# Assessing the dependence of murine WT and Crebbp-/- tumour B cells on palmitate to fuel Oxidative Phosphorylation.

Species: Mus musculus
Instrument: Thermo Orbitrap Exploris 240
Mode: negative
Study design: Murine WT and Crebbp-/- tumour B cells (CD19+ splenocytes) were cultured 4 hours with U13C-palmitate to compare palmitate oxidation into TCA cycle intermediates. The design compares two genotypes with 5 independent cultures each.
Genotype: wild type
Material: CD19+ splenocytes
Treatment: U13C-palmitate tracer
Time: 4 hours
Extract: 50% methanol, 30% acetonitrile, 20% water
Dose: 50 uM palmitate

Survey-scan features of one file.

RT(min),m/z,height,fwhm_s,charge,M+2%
6.74,112.015,4.3e4,34,-,-
6.74,281.972,4.1e4,5,-,-
6.74,167.036,3.6e4,6,-,-
6.74,231.087,3.5e4,22,-,-
6.74,201.113,3.2e4,56,-,-
6.76,224.013,3.6e5,8,-,-
6.76,456.131,9.1e4,7,-,-
6.76,435.101,8.1e4,8,-,-
6.76,173.082,6.4e4,51,-,-
6.76,213.150,4.1e4,61,-,-
6.76,303.002,4.1e4,7,-,-
6.76,479.127,3.9e4,6,-,-
6.76,227.129,3.5e4,14,-,-
6.76,195.997,3.5e4,26,-,-
6.76,151.040,3.3e4,109,-,-
6.77,307.067,7.9e4,9,-,-
6.77,264.005,6.9e4,7,-,-
6.77,171.834,4.0e4,10,-,-
6.79,106.041,1.6e5,6,-,-
6.79,166.059,5.1e4,6,-,-
6.79,80.012,4.9e4,38,-,-
6.80,137.036,3.8e4,59,-,-
6.82,267.025,3.5e4,8,-,-
6.84,285.045,1.0e5,20,-,-
6.84,166.049,6.6e4,13,-,-
6.84,169.123,3.5e4,32,-,-
6.85,165.058,1.2e5,7,-,-
6.85,363.023,1.1e5,19,-,-
6.85,203.054,7.7e4,16,-,-
6.87,392.160,9.5e4,17,-,-
6.87,351.177,9.1e4,17,-,-
6.87,371.137,6.1e4,7,-,-
6.87,634.251,3.6e4,17,-,-
6.90,272.019,1.3e5,29,-,-
6.90,207.050,4.3e4,32,-,-
6.91,378.146,1.1e5,33,-,-
6.91,166.050,7.7e4,33,-,-
6.91,167.054,7.1e4,37,-,-
6.91,505.151,6.8e4,27,-,-
6.91,208.043,3.3e4,28,-,-
6.91,483.106,3.2e4,21,-,-
6.93,399.124,8.4e4,28,-,-
6.93,527.133,7.7e4,27,-,-
6.93,410.042,6.1e4,34,-,-
6.93,235.954,5.7e4,35,-,-
6.93,491.991,5.0e4,25,-,-
6.93,99.028,4.0e4,147,-,-
6.93,382.206,3.5e4,34,-,-
6.94,395.090,7.6e4,28,-,-
6.94,654.239,5.4e4,23,-,-
6.94,380.186,4.9e4,19,-,-
6.94,610.212,4.2e4,24,-,-
6.94,220.936,4.2e4,30,-,-
6.94,843.344,4.0e4,28,-,-
6.94,357.094,4.0e4,27,-,-
6.94,588.230,3.6e4,22,-,-
6.94,235.121,3.3e4,37,-,-
6.94,566.186,3.2e4,20,-,-
6.96,250.037,2.3e5,33,-,-
6.96,298.914,6.4e4,28,-,-
6.96,302.055,5.1e4,9,-,-
6.96,225.077,4.6e4,91,-,-
6.96,350.095,3.6e4,36,-,-
6.97,355.098,3.7e5,31,-,-
6.97,381.203,1.7e5,38,-,-
6.97,182.075,8.1e4,11,-,-
6.97,288.058,6.7e4,31,-,-
6.97,273.076,4.4e4,34,-,-
6.97,305.994,3.9e4,22,-,-
6.99,379.138,9.9e4,33,-,-
6.99,179.035,4.5e4,113,-,-
7.01,168.050,4.4e5,40,-,-
7.01,272.883,1.2e5,5,-,-
7.01,195.906,1.0e5,4,-,-
7.01,268.071,9.3e4,33,-,-
7.01,166.051,8.2e4,30,-,-
7.01,122.968,6.4e4,31,-,-
7.01,166.041,3.9e4,151,-,-
7.01,227.129,3.5e4,79,-,-
7.02,178.072,4.0e4,31,-,-
7.02,189.140,3.7e4,88,-,-
7.02,439.117,3.3e4,22,-,-
7.02,411.090,3.2e4,29,-,-
7.04,206.047,6.1e5,32,-,-
7.04,421.168,2.1e5,32,1,-
7.04,343.063,1.4e5,20,-,-
7.04,165.058,9.2e4,4,-,-
7.04,633.260,5.5e4,30,-,-
7.04,356.101,4.6e4,29,-,-
7.04,328.155,4.6e4,47,-,-
7.04,150.112,3.7e4,61,-,-
7.04,738.221,3.3e4,26,-,-
7.04,443.150,3.3e4,29,-,-
7.05,154.947,2.2e5,30,-,-
7.05,254.015,1.9e5,35,-,-
7.05,312.011,1.1e5,27,-,-
7.05,470.009,1.0e5,31,-,-
7.05,174.955,8.5e4,31,-,-
7.05,240.022,3.6e4,29,-,-
7.05,361.125,3.3e4,25,-,-
